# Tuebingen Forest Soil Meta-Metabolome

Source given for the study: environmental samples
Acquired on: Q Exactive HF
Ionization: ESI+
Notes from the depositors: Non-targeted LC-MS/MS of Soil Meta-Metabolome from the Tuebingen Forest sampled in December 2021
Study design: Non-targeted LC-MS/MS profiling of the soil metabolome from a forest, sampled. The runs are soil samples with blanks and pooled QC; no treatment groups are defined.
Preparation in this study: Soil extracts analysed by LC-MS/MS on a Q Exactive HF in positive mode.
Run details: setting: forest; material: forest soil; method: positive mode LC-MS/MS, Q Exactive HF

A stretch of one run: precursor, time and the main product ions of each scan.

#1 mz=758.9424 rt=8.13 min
[732.934 1.000 | 730.936 0.802 | 652.884 0.439 | 650.886 0.399 | 731.939 0.383 | 688.943 0.357 | 733.937 0.258 | 686.945 0.253 | 651.888 0.149 | 620.894 0.135 | 618.895 0.128 | 278.109 0.121 | 687.949 0.109 | 653.888 0.087]

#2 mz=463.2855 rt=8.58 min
[74.097 1.000 | 463.285 0.998 | 210.128 0.499 | 184.099 0.467 | 421.238 0.420 | 217.953 0.240 | 226.145 0.190 | 379.191 0.186 | 211.107 0.177 | 422.239 0.133 | 185.106 0.121 | 57.071 0.110 | 378.183 0.100 | 351.173 0.091]

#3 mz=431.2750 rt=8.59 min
[74.097 1.000 | 57.071 0.154 | 140.068 0.064 | 90.977 0.048 | 226.146 0.042 | 300.152 0.041]

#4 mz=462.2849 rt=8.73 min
[74.097 1.000 | 57.071 0.111 | 184.100 0.071 | 421.238 0.069 | 220.174 0.065 | 220.199 0.064 | 226.146 0.055 | 80.948 0.044 | 210.128 0.044 | 120.056 0.043]

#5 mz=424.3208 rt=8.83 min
[424.320 1.000 | 353.234 0.210 | 354.238 0.054 | 352.227 0.050 | 74.097 0.023 | 338.211 0.013]

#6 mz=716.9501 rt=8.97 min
[688.944 1.000 | 652.885 0.513 | 689.946 0.451 | 690.942 0.398 | 654.882 0.276 | 653.889 0.224 | 620.893 0.116 | 278.109 0.095 | 74.097 0.095 | 691.942 0.081 | 89.061 0.060 | 619.885 0.052 | 655.878 0.051 | 622.884 0.048]

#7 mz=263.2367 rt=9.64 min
[81.070 1.000 | 95.086 0.975 | 67.055 0.746 | 109.102 0.629 | 263.236 0.516 | 133.101 0.323 | 69.071 0.318 | 93.070 0.310 | 245.226 0.304 | 57.071 0.300 | 107.086 0.274 | 123.117 0.261 | 121.101 0.260 | 83.086 0.249]

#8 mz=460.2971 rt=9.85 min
[74.097 1.000 | 331.146 0.191 | 275.083 0.137 | 57.071 0.135 | 387.206 0.044]

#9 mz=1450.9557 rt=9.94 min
[1450.956 1.000 | 987.759 0.114 | 1279.869 0.100 | 614.523 0.083 | 1074.794 0.080 | 1280.871 0.078 | 727.606 0.059 | 988.761 0.058 | 161.211 0.043 | 1075.801 0.040 | 1420.942 0.034 | 1432.947 0.034 | 831.430 0.032 | 615.529 0.029]

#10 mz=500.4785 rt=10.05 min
[74.097 1.000 | 57.071 0.177 | 303.326 0.131 | 154.123 0.102 | 75.100 0.069 | 90.977 0.058 | 171.149 0.055 | 95.086 0.044 | 83.086 0.042 | 89.060 0.042 | 69.070 0.040]

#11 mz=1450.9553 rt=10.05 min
[1450.955 1.000 | 987.757 0.115 | 1279.863 0.103 | 1280.871 0.080 | 1074.792 0.078 | 988.765 0.070 | 614.523 0.068 | 727.606 0.061 | 1420.946 0.048 | 161.212 0.046 | 1075.799 0.046 | 888.689 0.037 | 1432.950 0.034 | 831.426 0.034]

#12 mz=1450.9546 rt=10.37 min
[1450.955 1.000 | 987.758 0.089 | 1279.860 0.085 | 614.523 0.074 | 1074.792 0.064 | 1280.862 0.059 | 988.764 0.056 | 727.607 0.047 | 161.212 0.043 | 1420.946 0.043 | 1075.799 0.041 | 1421.953 0.038 | 1293.876 0.036 | 1001.773 0.033]

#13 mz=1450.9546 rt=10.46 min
[1450.956 1.000 | 987.759 0.086 | 1279.872 0.078 | 614.520 0.056 | 1074.794 0.054 | 161.212 0.046 | 727.606 0.044 | 988.765 0.043 | 1293.878 0.041 | 1280.866 0.039 | 1001.780 0.037 | 1420.920 0.036 | 1432.939 0.033 | 628.537 0.033]

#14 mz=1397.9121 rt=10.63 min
[1397.913 1.000 | 561.262 0.198 | 1191.831 0.136 | 1192.835 0.089 | 1209.844 0.069 | 562.266 0.045 | 462.195 0.044 | 930.716 0.042 | 1210.840 0.040 | 1193.840 0.033 | 724.630 0.030 | 1165.811 0.029 | 644.300 0.026 | 100.112 0.025]

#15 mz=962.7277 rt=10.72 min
[801.643 1.000 | 802.647 0.562 | 688.560 0.343 | 962.731 0.245 | 448.375 0.214 | 557.465 0.189 | 642.555 0.166 | 689.564 0.154 | 100.112 0.143 | 803.650 0.134 | 643.556 0.086 | 558.468 0.082 | 449.378 0.068 | 755.643 0.047]

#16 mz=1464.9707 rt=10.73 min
[1464.971 1.000 | 1001.775 0.113 | 628.540 0.091 | 1293.888 0.083 | 1002.778 0.077 | 1294.889 0.069 | 1088.808 0.068 | 741.626 0.054 | 1434.952 0.047 | 162.880 0.040 | 1089.798 0.039 | 1435.952 0.036 | 1446.944 0.035 | 831.428 0.032]

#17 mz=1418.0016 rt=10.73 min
[1418.001 1.000 | 1373.974 0.234 | 1374.980 0.169 | 727.606 0.102 | 1375.980 0.087 | 1044.774 0.079 | 584.338 0.066 | 100.112 0.056 | 1200.875 0.050 | 1045.786 0.042 | 1304.912 0.041 | 728.610 0.041 | 641.361 0.036 | 1201.867 0.036]

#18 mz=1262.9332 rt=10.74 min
[1262.935 1.000 | 1024.813 0.709 | 1025.816 0.435 | 755.638 0.277 | 756.641 0.159 | 490.335 0.147 | 1026.816 0.142 | 826.675 0.111 | 217.219 0.070 | 827.675 0.056 | 373.222 0.040 | 603.423 0.035 | 363.239 0.035 | 100.112 0.034]

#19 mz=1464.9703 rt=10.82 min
[1464.972 1.000 | 1001.775 0.138 | 1293.880 0.117 | 628.538 0.101 | 1294.883 0.093 | 1088.806 0.090 | 1002.778 0.080 | 741.622 0.067 | 1089.809 0.065 | 1434.959 0.042 | 162.880 0.040 | 718.341 0.040 | 1295.883 0.038 | 1435.957 0.037]

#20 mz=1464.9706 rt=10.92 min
[1464.971 1.000 | 1001.775 0.141 | 1293.881 0.121 | 1088.806 0.098 | 1294.882 0.090 | 628.538 0.088 | 1002.777 0.078 | 741.622 0.064 | 1089.810 0.058 | 1434.959 0.042 | 162.880 0.041 | 831.426 0.039 | 1295.885 0.036 | 718.340 0.036]

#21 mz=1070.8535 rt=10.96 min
[1070.862 1.000 | 755.639 0.128 | 550.396 0.087 | 756.641 0.074 | 826.666 0.055 | 91.057 0.047 | 118.979 0.047 | 299.061 0.037 | 433.280 0.036 | 355.071 0.035 | 359.026 0.032 | 551.400 0.029 | 285.009 0.026 | 994.714 0.026]

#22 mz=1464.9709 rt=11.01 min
[1464.971 1.000 | 1001.775 0.110 | 1293.881 0.085 | 1088.807 0.076 | 628.538 0.075 | 1294.881 0.068 | 1002.776 0.065 | 741.621 0.051 | 1089.810 0.044 | 162.880 0.041 | 1434.961 0.038 | 1435.963 0.032 | 831.427 0.029 | 1447.968 0.029]

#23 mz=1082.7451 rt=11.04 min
[1006.727 1.000 | 822.606 0.734 | 921.679 0.731 | 216.890 0.676 | 1007.739 0.676 | 767.640 0.553 | 868.609 0.520 | 389.252 0.509 | 967.677 0.461 | 968.673 0.416 | 536.375 0.392 | 922.670 0.381 | 1050.712 0.373 | 375.235 0.357]

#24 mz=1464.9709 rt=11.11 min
[1464.973 1.000 | 1015.792 0.067 | 1307.899 0.064 | 1001.776 0.052 | 642.553 0.051 | 1293.885 0.045 | 1308.903 0.044 | 1102.820 0.043 | 1016.797 0.043 | 1434.955 0.042 | 162.880 0.041 | 628.539 0.035 | 1088.803 0.034 | 1435.956 0.032]

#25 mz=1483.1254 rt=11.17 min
[648.567 1.000 | 649.570 0.394 | 134.096 0.269 | 408.383 0.082 | 991.755 0.065 | 650.576 0.064 | 310.213 0.060 | 128.107 0.057 | 216.969 0.047 | 992.767 0.040]

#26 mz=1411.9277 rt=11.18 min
[1411.927 1.000 | 575.278 0.163 | 1205.848 0.112 | 1206.854 0.079 | 100.112 0.069 | 1223.858 0.057 | 156.875 0.045 | 216.868 0.035 | 476.210 0.035 | 156.987 0.034 | 930.712 0.033 | 576.282 0.033 | 1224.872 0.030 | 1179.841 0.023]

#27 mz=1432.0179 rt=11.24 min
[1432.019 1.000 | 1387.993 0.226 | 1388.995 0.172 | 741.622 0.130 | 1058.799 0.090 | 1389.997 0.079 | 584.342 0.068 | 1214.888 0.061 | 1059.799 0.057 | 742.626 0.054 | 842.672 0.047 | 159.108 0.046 | 641.362 0.045 | 100.113 0.042]

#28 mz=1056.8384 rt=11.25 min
[1056.839 1.000 | 769.654 0.158 | 508.347 0.074 | 770.657 0.073 | 840.689 0.056 | 841.694 0.036 | 391.232 0.027 | 621.432 0.025 | 282.177 0.023 | 522.361 0.021 | 509.346 0.018 | 771.661 0.017 | 543.490 0.011 | 589.494 0.010]

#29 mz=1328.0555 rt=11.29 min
[100.112 1.000 | 676.598 0.328 | 677.602 0.143 | 101.116 0.060 | 959.788 0.057]

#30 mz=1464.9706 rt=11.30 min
[1464.972 1.000 | 1293.879 0.099 | 1001.775 0.098 | 628.539 0.078 | 1294.890 0.074 | 1088.808 0.074 | 1002.780 0.063 | 741.623 0.053 | 1434.970 0.047 | 1089.813 0.042 | 162.881 0.039 | 1435.965 0.038 | 831.426 0.030 | 1295.880 0.029]

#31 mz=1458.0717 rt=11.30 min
[521.467 1.000 | 134.096 0.731 | 522.471 0.330 | 908.719 0.170 | 101.116 0.146 | 909.723 0.114 | 634.551 0.098 | 258.148 0.089 | 388.259 0.067 | 144.102 0.065 | 135.100 0.056 | 523.473 0.050 | 162.091 0.043]

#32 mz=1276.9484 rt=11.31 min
[1276.950 1.000 | 1038.828 0.734 | 1039.831 0.493 | 769.654 0.385 | 770.658 0.214 | 490.336 0.163 | 1040.834 0.152 | 840.690 0.147 | 841.697 0.073 | 603.418 0.051 | 771.655 0.048 | 373.221 0.046 | 491.341 0.044 | 141.878 0.044]

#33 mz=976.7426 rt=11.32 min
[815.659 1.000 | 816.662 0.600 | 702.576 0.288 | 976.747 0.263 | 462.391 0.216 | 571.482 0.175 | 656.569 0.160 | 703.578 0.139 | 817.665 0.132 | 100.113 0.116 | 572.485 0.071 | 463.394 0.065 | 657.573 0.063 | 589.493 0.046]

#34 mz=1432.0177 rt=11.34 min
[1432.018 1.000 | 1387.992 0.232 | 1388.994 0.199 | 741.622 0.153 | 1058.796 0.109 | 1389.997 0.088 | 584.341 0.084 | 742.625 0.066 | 1059.798 0.063 | 1214.884 0.059 | 842.670 0.053 | 641.362 0.049 | 159.108 0.047 | 1102.822 0.043]

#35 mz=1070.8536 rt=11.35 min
[1070.860 1.000 | 783.672 0.087 | 522.363 0.062 | 755.640 0.058 | 285.010 0.050 | 91.058 0.048 | 118.980 0.046 | 299.061 0.039 | 784.666 0.038 | 359.027 0.038 | 355.069 0.036 | 536.377 0.035 | 854.703 0.033 | 756.635 0.033]

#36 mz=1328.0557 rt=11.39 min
[100.112 1.000 | 676.598 0.305 | 677.601 0.139 | 959.788 0.062 | 101.116 0.060]

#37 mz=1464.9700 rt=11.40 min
[1464.972 1.000 | 1015.791 0.114 | 1307.898 0.109 | 1102.821 0.070 | 1308.902 0.069 | 642.553 0.064 | 1016.793 0.061 | 755.638 0.049 | 1103.831 0.041 | 162.880 0.039 | 1434.963 0.038 | 817.414 0.035 | 1309.893 0.034 | 1435.962 0.032]

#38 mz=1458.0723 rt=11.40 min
[521.467 1.000 | 134.096 0.735 | 522.471 0.321 | 908.719 0.191 | 101.116 0.131 | 909.723 0.106 | 258.149 0.094 | 634.552 0.090 | 388.260 0.074 | 135.100 0.062 | 144.102 0.058 | 162.091 0.056 | 523.474 0.051 | 119.073 0.040]

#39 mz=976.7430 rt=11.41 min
[815.659 1.000 | 816.662 0.580 | 702.575 0.294 | 462.391 0.247 | 976.745 0.236 | 571.481 0.213 | 656.570 0.160 | 703.579 0.149 | 100.111 0.125 | 817.665 0.120 | 463.395 0.079 | 657.576 0.074 | 572.483 0.069 | 769.656 0.059]

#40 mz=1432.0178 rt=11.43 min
[1432.018 1.000 | 1387.992 0.249 | 1388.996 0.196 | 741.622 0.139 | 1058.796 0.113 | 1389.998 0.086 | 584.341 0.069 | 1059.799 0.064 | 1214.887 0.059 | 742.625 0.058 | 842.670 0.052 | 159.108 0.047 | 641.361 0.039 | 1102.823 0.038]

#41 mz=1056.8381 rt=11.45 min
[1056.839 1.000 | 769.653 0.147 | 770.657 0.091 | 508.348 0.090 | 840.691 0.058 | 391.231 0.033 | 841.694 0.033 | 621.431 0.027 | 509.350 0.023 | 522.362 0.019 | 282.178 0.018 | 771.659 0.017 | 543.488 0.012 | 381.249 0.011]

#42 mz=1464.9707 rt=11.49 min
[1464.972 1.000 | 1015.790 0.127 | 1307.897 0.116 | 1308.898 0.092 | 642.553 0.089 | 1102.822 0.083 | 1016.793 0.076 | 1103.824 0.056 | 755.637 0.053 | 1434.959 0.042 | 162.881 0.041 | 1435.971 0.040 | 704.327 0.039 | 817.410 0.035]

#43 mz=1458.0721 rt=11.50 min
[521.468 1.000 | 134.096 0.976 | 522.471 0.327 | 535.483 0.215 | 101.116 0.193 | 908.717 0.164 | 258.148 0.113 | 909.721 0.105 | 634.551 0.099 | 135.100 0.086 | 388.260 0.076 | 162.091 0.073 | 536.487 0.072 | 144.102 0.068]

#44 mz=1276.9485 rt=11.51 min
[1276.949 1.000 | 1038.827 0.614 | 1039.831 0.419 | 769.655 0.278 | 770.657 0.137 | 1040.831 0.120 | 840.690 0.096 | 490.335 0.093 | 841.693 0.052 | 141.878 0.044 | 141.990 0.035 | 491.341 0.033 | 603.420 0.030 | 771.661 0.029]

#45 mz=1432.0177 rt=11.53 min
[1432.017 1.000 | 1387.992 0.252 | 1388.995 0.194 | 741.623 0.140 | 1058.796 0.102 | 1389.998 0.082 | 584.341 0.074 | 1059.795 0.061 | 1214.889 0.059 | 842.669 0.053 | 742.624 0.050 | 641.362 0.046 | 159.107 0.044 | 1258.914 0.041]

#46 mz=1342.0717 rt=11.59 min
[100.112 1.000 | 662.583 0.343 | 663.585 0.139 | 101.116 0.057 | 945.770 0.046]

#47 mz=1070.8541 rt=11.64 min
[1070.853 1.000 | 783.669 0.114 | 522.362 0.079 | 784.673 0.064 | 854.706 0.054 | 405.247 0.045 | 118.979 0.038 | 855.710 0.031 | 119.090 0.028 | 635.446 0.028 | 697.596 0.025 | 395.263 0.025 | 523.366 0.023 | 543.486 0.021]

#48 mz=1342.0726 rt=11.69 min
[100.112 1.000 | 662.583 0.252 | 663.586 0.104 | 101.116 0.063 | 676.598 0.045]

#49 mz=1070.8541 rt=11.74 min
[1070.854 1.000 | 783.669 0.116 | 522.363 0.079 | 784.673 0.057 | 854.707 0.050 | 118.980 0.045 | 405.247 0.041 | 119.091 0.032 | 855.710 0.028 | 635.447 0.027 | 697.597 0.026 | 523.366 0.022 | 395.263 0.022 | 543.487 0.021]

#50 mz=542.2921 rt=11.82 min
[57.071 1.000 | 222.098 0.252 | 116.053 0.244 | 172.115 0.220 | 156.138 0.186 | 74.097 0.060 | 217.229 0.053 | 58.074 0.050]

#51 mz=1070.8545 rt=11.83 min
[1070.854 1.000 | 783.669 0.105 | 522.363 0.071 | 784.673 0.052 | 118.980 0.045 | 854.706 0.043 | 755.639 0.038 | 405.247 0.038 | 119.091 0.033 | 285.010 0.028 | 91.058 0.025 | 635.446 0.023 | 299.061 0.022 | 855.713 0.022]

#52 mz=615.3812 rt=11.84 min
[74.097 1.000 | 57.071 0.562 | 172.115 0.260 | 116.053 0.166 | 222.098 0.153 | 156.138 0.125 | 75.100 0.045 | 89.060 0.041]

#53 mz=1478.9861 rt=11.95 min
[1478.988 1.000 | 1015.788 0.117 | 1307.895 0.105 | 1102.822 0.086 | 642.554 0.073 | 1016.796 0.070 | 1308.903 0.065 | 1103.822 0.051 | 755.640 0.049 | 1448.969 0.041 | 1309.901 0.035 | 1460.964 0.033 | 954.494 0.033 | 831.421 0.032]

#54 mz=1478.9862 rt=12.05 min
[1478.988 1.000 | 1015.791 0.117 | 1307.899 0.108 | 1102.822 0.085 | 1308.896 0.084 | 642.554 0.077 | 1016.793 0.071 | 1103.828 0.055 | 755.638 0.051 | 1448.975 0.038 | 1449.972 0.037 | 1309.896 0.033 | 643.558 0.028 | 1461.970 0.027]

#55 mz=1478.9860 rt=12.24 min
[1478.988 1.000 | 1029.806 0.118 | 1321.912 0.104 | 656.570 0.088 | 1322.915 0.084 | 1116.838 0.080 | 1030.809 0.073 | 769.654 0.054 | 1117.842 0.052 | 1448.975 0.043 | 704.326 0.036 | 817.411 0.036 | 1449.977 0.035 | 657.573 0.035]

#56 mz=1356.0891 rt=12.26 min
[100.112 1.000 | 677.602 0.210 | 676.598 0.160 | 101.116 0.114 | 960.792 0.061 | 678.605 0.046 | 663.587 0.045]

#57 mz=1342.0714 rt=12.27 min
[100.112 1.000 | 676.599 0.329 | 677.602 0.157 | 973.805 0.072 | 101.116 0.064 | 241.191 0.046]

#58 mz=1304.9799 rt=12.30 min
[1304.982 1.000 | 1066.858 0.704 | 1067.861 0.474 | 769.655 0.293 | 770.659 0.167 | 1068.866 0.151 | 518.368 0.130 | 840.692 0.108 | 841.689 0.058 | 144.993 0.046 | 100.112 0.044 | 226.951 0.041 | 145.104 0.039 | 631.451 0.038]

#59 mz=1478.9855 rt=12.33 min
[1478.989 1.000 | 1029.806 0.113 | 1321.913 0.092 | 1322.915 0.079 | 656.570 0.077 | 1030.811 0.072 | 1116.839 0.071 | 769.655 0.050 | 1117.842 0.046 | 1448.975 0.043 | 1449.981 0.039 | 704.326 0.034 | 817.410 0.034 | 1323.919 0.033]

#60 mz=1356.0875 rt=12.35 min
[100.112 1.000 | 676.598 0.304 | 677.601 0.136 | 101.116 0.063 | 959.788 0.050]
